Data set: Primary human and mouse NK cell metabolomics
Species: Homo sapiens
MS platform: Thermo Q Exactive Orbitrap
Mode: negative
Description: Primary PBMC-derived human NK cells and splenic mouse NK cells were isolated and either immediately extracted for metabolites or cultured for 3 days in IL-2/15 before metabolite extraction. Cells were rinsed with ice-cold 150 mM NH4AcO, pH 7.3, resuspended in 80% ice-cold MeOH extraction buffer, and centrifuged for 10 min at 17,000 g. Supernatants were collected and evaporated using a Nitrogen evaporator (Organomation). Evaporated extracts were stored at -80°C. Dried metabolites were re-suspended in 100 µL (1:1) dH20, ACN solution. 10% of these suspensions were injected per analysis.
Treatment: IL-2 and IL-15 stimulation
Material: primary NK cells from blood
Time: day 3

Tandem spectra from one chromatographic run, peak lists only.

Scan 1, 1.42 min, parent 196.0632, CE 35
79.9556[16]; 145.1655[4]; 152.0369[6]; 160.8401[21]; 177.8936[13]; 196.0632[100]

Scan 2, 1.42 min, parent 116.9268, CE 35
60.9913[1]; 73.0279[5]; 88.8995[1]; 90.0084[1]; 99.9241[21]; 116.9267[100]

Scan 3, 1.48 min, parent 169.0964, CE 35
71.0120[7]; 125.0956[4]; 136.9450[3]; 169.0965[100]

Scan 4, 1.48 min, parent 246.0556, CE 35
57.2320[6]; 59.3175[7]; 68.1517[6]; 71.7619[8]; 79.9557[10]; 166.0527[73]; 196.0630[100]

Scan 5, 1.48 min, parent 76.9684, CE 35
59.0355[1]; 72.0325[1]; 76.9684[100]

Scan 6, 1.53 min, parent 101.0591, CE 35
50.3503[1]; 56.9943[2]; 60.3318[1]; 69.1666[1]; 71.4598[1]; 86.4867[2]; 96.1910[1]; 101.0591[100]

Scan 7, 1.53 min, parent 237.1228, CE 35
54.8751[1]; 61.2123[2]; 83.1772[3]; 193.1329[15]; 237.1231[100]

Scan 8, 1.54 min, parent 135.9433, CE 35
109.9403[100]; 113.0595[2]; 135.9433[70]

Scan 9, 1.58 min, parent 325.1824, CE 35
183.0100[6]; 184.0180[1]; 216.0081[1]; 325.1824[100]

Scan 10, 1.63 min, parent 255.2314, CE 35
255.1771[1]; 255.2315[100]

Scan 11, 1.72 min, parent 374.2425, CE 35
289.1779[1]; 374.2429[100]

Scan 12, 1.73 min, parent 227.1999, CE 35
106.9220[1]; 139.1116[1]; 142.1513[1]; 210.1558[1]; 227.2003[100]

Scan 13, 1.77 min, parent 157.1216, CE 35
157.1217[100]

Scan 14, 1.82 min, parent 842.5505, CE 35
78.9574[14]; 122.9838[3]; 124.9992[21]; 152.9940[12]; 163.0149[3]; 165.0904[3]; 179.0094[4]; 181.0247[3];
191.1062[2]; 255.2315[100]; 259.2411[4]; 279.2314[8]; 303.2314[42]; 317.2478[3]

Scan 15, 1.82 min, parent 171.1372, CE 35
56.0195[1]; 96.9584[7]; 117.8601[1]; 118.1252[1]; 127.0747[5]; 127.1112[1]; 168.0088[1]; 171.1373[100]

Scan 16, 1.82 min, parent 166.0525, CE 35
79.9557[34]; 80.9636[3]; 150.0077[2]; 166.0526[100]

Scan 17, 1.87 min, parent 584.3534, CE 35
78.9574[37]; 96.9679[5]; 110.9836[3]; 111.9549[6]; 124.9993[26]; 152.9941[64]; 163.0149[5]; 179.0098[5];
180.0175[12]; 238.0837[3]; 283.2627[100]; 437.2655[7]; 463.2802[3]; 492.3073[4]

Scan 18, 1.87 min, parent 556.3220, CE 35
78.9574[34]; 96.9679[6]; 110.9834[4]; 111.9549[6]; 124.9992[22]; 152.9940[60]; 163.0150[4]; 179.0096[5];
180.0176[11]; 238.0834[3]; 255.2316[100]; 331.2634[4]; 409.2336[8]; 464.2753[4]

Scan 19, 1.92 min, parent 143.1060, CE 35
61.0609[1]; 99.0436[2]; 127.1368[1]; 143.1060[100]

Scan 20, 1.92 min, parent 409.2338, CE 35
78.9574[31]; 96.9680[3]; 152.9940[100]; 171.0045[3]; 255.2314[3]

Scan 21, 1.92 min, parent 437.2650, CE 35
78.9574[29]; 96.9679[3]; 150.9787[1]; 152.9940[100]; 171.0049[3]; 255.2321[1]; 257.2375[1]; 283.2630[3]

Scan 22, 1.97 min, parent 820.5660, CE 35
78.9574[23]; 124.9993[48]; 127.0746[2]; 152.9940[10]; 163.0150[7]; 179.0096[8]; 181.0255[3]; 253.2165[3];
255.2316[89]; 256.2347[3]; 279.2318[4]; 280.2345[3]; 281.2470[100]; 283.2625[4]

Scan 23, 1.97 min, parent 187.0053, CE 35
79.9557[27]; 80.9636[6]; 107.0485[100]; 187.0054[57]

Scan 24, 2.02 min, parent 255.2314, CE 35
78.9574[7]; 87.0430[1]; 96.9679[1]; 107.0346[1]; 134.0453[6]; 145.0598[1]; 158.9232[1]; 210.9988[1];
255.2314[100]

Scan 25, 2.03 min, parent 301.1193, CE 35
69.0330[1]; 78.9574[100]; 83.0486[1]; 125.0958[2]; 173.1175[1]; 187.1321[1]; 283.1100[2]; 301.1197[5]

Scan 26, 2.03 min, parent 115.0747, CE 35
71.0122[3]; 71.0487[2]; 74.0167[1]; 115.0747[100]

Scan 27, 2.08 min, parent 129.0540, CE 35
59.0119[52]; 68.9973[42]; 74.9890[68]; 85.0644[100]; 87.0435[89]; 89.0124[46]

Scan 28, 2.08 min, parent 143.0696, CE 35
51.0420[38]; 56.0493[38]; 83.0487[66]; 100.9247[52]; 101.0591[100]; 118.0389[88]

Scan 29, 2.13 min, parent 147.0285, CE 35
61.9867[80]; 85.0275[54]; 87.0071[78]; 100.0297[36]; 125.9752[37]; 147.0277[100]

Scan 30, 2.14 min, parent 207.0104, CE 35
79.9555[4]; 143.0485[12]; 207.0105[100]

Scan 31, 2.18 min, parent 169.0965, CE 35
55.0496[1]; 56.0116[1]; 66.0332[2]; 68.0125[3]; 71.0121[7]; 81.9515[3]; 82.0207[1]; 82.0283[2];
88.9578[2]; 123.0908[1]; 125.0954[2]; 140.0704[2]; 169.0967[100]

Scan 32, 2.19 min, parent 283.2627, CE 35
61.0256[1]; 141.8372[1]; 168.1018[1]; 186.2141[1]; 265.2518[1]; 283.2626[100]

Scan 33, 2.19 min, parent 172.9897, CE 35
79.9557[12]; 93.0330[100]; 154.9458[16]; 172.9897[59]

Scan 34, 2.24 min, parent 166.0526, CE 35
79.9557[36]; 80.9636[3]; 166.0526[100]

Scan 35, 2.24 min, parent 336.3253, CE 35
58.0281[6]; 82.9168[2]; 314.7583[2]; 336.3258[100]

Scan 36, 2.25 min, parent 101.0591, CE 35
56.9944[1]; 60.9916[1]; 71.0722[1]; 74.9921[2]; 101.0591[100]

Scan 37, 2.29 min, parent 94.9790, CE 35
76.9684[100]; 94.9790[47]

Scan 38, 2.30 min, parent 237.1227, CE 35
59.0561[2]; 72.9336[2]; 77.9180[2]; 100.0290[2]; 193.1331[14]; 237.1231[100]

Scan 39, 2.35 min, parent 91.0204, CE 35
59.9656[1]; 74.9892[100]; 75.9606[9]; 91.0204[21]

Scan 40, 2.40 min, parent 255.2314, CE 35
91.1674[2]; 166.0521[1]; 255.2315[100]

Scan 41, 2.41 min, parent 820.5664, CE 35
78.9575[20]; 124.9991[48]; 152.9939[8]; 163.0151[6]; 179.0096[10]; 195.8335[3]; 204.8311[3]; 253.2170[4];
255.2314[88]; 281.2471[100]; 400.2677[3]; 419.2614[3]; 444.4500[3]; 811.4047[4]

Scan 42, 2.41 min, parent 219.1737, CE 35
84.2095[1]; 116.1536[1]; 219.1740[100]

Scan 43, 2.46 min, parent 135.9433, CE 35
109.9404[100]; 135.9433[70]

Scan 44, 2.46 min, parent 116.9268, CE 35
59.0123[3]; 71.0487[2]; 73.0280[8]; 99.9241[21]; 116.9268[100]

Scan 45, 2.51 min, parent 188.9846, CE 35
50.9004[15]; 85.0277[27]; 87.0070[27]; 95.8881[19]; 109.0279[100]; 111.0069[73]

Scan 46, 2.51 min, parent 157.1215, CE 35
78.9167[2]; 90.9695[6]; 113.0593[14]; 113.0953[2]; 130.0390[4]; 131.0259[2]; 157.1217[100]

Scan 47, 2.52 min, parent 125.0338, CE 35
53.9643[12]; 125.0338[100]

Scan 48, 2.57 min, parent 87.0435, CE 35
63.5567[3]; 65.7988[3]; 68.9441[3]; 87.0435[100]

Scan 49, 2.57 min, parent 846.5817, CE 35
78.9572[18]; 100.0987[7]; 124.9996[48]; 134.8237[7]; 152.9940[15]; 179.0098[10]; 205.8995[7]; 279.2313[100];
281.2477[30]; 283.2628[73]; 333.7379[8]; 565.0442[8]; 673.8475[8]; 740.5916[7]

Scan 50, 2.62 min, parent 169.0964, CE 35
63.8956[2]; 71.0121[6]; 73.0536[3]; 112.9006[3]; 125.0954[7]; 169.0967[100]

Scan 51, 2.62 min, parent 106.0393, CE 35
64.0175[10]; 65.0129[10]; 80.9768[4]; 96.0265[4]; 106.0394[100]

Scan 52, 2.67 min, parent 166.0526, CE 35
79.9557[34]; 80.9635[2]; 166.0526[100]

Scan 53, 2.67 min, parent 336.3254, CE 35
57.9135[2]; 58.0280[5]; 59.0229[2]; 126.9028[2]; 221.1758[2]; 336.3253[100]

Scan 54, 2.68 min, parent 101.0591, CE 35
56.9940[3]; 60.9917[1]; 74.9923[1]; 101.0591[100]

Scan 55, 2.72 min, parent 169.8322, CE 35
132.8661[33]; 134.8636[100]; 169.8326[16]

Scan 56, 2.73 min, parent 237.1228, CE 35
54.0730[2]; 100.8603[2]; 193.1332[12]; 237.1232[100]

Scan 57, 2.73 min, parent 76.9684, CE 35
75.9606[6]; 76.9684[100]

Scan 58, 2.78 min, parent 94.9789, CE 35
76.9684[100]; 94.9790[49]

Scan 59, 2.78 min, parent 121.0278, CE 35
57.0549[2]; 62.0780[2]; 79.9558[38]; 93.0329[21]; 94.9918[3]; 108.0201[6]; 121.0279[100]

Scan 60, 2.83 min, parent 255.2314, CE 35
145.8100[1]; 166.0524[1]; 255.2315[100]
